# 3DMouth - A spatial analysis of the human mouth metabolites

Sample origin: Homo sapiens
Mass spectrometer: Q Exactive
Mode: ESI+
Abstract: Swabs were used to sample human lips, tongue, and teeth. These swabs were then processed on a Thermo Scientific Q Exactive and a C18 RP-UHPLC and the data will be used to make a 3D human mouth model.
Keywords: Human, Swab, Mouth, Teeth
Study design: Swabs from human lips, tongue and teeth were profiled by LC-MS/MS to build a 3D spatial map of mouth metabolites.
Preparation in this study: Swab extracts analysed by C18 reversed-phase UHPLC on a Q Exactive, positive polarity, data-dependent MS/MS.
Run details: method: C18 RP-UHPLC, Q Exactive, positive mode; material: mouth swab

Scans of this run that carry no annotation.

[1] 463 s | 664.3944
mass, Relative intensity
89.0602, 126
95.0163, 33
103.0757, 999
104.0790, 62
115.0755, 32
133.0860, 68
147.0472, 119
147.1015, 238
191.0732, 45
207.0867, 55
221.0841, 56
239.0947, 245
240.0956, 52
251.1125, 42
299.0613, 263
300.0620, 209
301.0591, 143
664.3934, 54

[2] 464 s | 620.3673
mass, Relative intensity
87.0445, 29
89.0602, 63
103.0757, 999
104.0790, 53
115.0756, 45
133.0859, 34
147.0472, 117
147.1015, 270
159.1015, 34
181.0709, 57
191.0730, 49
207.0865, 96
221.0840, 51
239.0947, 245
240.0955, 50
251.1126, 96
263.1123, 32
620.3669, 72

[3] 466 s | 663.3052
mass, Relative intensity
87.0445, 25
89.0602, 130
91.0578, 35
95.0163, 28
103.0757, 599
104.0790, 28
133.0859, 77
147.0470, 53
147.1014, 142
221.0840, 54
239.0946, 247
240.0955, 30
281.0503, 71
283.0289, 65
299.0613, 999
300.0618, 303
301.0590, 115
447.3462, 22

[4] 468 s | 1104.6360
mass, Relative intensity
87.0455, 26
89.0602, 46
95.0164, 36
103.0757, 999
104.0790, 43
115.0757, 29
117.0926, 27
147.0472, 82
147.1015, 271
159.1014, 30
167.0555, 30
181.0735, 63
191.0763, 38
207.0865, 81
225.0427, 104
227.0221, 26
251.1124, 53
311.0973, 32

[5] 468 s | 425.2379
mass, Relative intensity
87.0446, 21
89.0601, 24
95.0164, 29
103.0757, 999
104.0791, 47
147.0490, 30
147.1035, 133
149.0468, 22
163.0603, 87
167.0553, 81
169.0349, 40
181.0709, 250
182.0747, 34
207.0866, 161
225.0430, 50
251.1130, 31

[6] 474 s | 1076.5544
mass, Relative intensity
89.0602, 69
91.0579, 107
95.0163, 39
103.0757, 999
104.0792, 44
107.0525, 102
133.0680, 56
133.0876, 32
147.0472, 56
147.1015, 216
285.0097, 68
359.0278, 140
360.0286, 44
371.0645, 485
372.0653, 177
373.0630, 48
383.0645, 55
384.0661, 29

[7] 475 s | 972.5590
mass, Relative intensity
87.0445, 23
89.0602, 28
95.0163, 24
103.0757, 999
104.0789, 45
115.0756, 25
147.0471, 52
147.1014, 264
159.1015, 25
163.0602, 29
167.0553, 23
181.0709, 85
191.0731, 24
207.0865, 111
225.0426, 81
251.1125, 70
263.1136, 22

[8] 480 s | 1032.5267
mass, Relative intensity
89.0602, 74
91.0578, 117
95.0173, 48
103.0757, 999
104.0802, 50
107.0525, 110
133.0683, 47
133.0876, 35
147.0470, 57
147.1014, 195
282.9941, 35
285.0098, 73
359.0278, 128
360.0291, 36
371.0643, 495
372.0648, 192
373.0627, 55
383.0633, 58

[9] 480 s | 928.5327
mass, Relative intensity
87.0445, 21
89.0601, 26
103.0757, 999
104.0790, 48
115.0755, 24
147.0471, 38
147.1014, 265
159.1014, 23
163.0603, 27
167.0553, 20
181.0709, 80
191.0732, 24
207.0865, 105
225.0427, 81
251.1125, 73

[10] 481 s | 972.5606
mass, Relative intensity
87.0454, 28
89.0601, 39
91.0578, 35
95.0162, 26
103.0757, 999
104.0790, 47
115.0755, 25
133.0875, 25
147.0472, 57
147.1014, 245
181.0735, 41
207.0865, 49
225.0426, 115
226.0436, 23
227.0213, 32
251.1124, 35
311.0975, 85
371.0640, 23

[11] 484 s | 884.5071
mass, Relative intensity
89.0601, 24
103.0756, 999
104.0789, 49
147.0471, 37
147.1014, 278
163.0603, 29
181.0708, 72
207.0865, 102
225.0425, 69
251.1125, 70

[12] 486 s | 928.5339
mass, Relative intensity
87.0454, 25
89.0602, 54
91.0578, 47
95.0163, 26
103.0757, 999
104.0791, 48
107.0527, 22
147.0472, 54
147.1014, 215
181.0709, 40
207.0868, 42
225.0426, 117
227.0253, 33
251.1124, 25
293.1590, 22
311.0973, 77
312.0984, 26
371.0644, 24
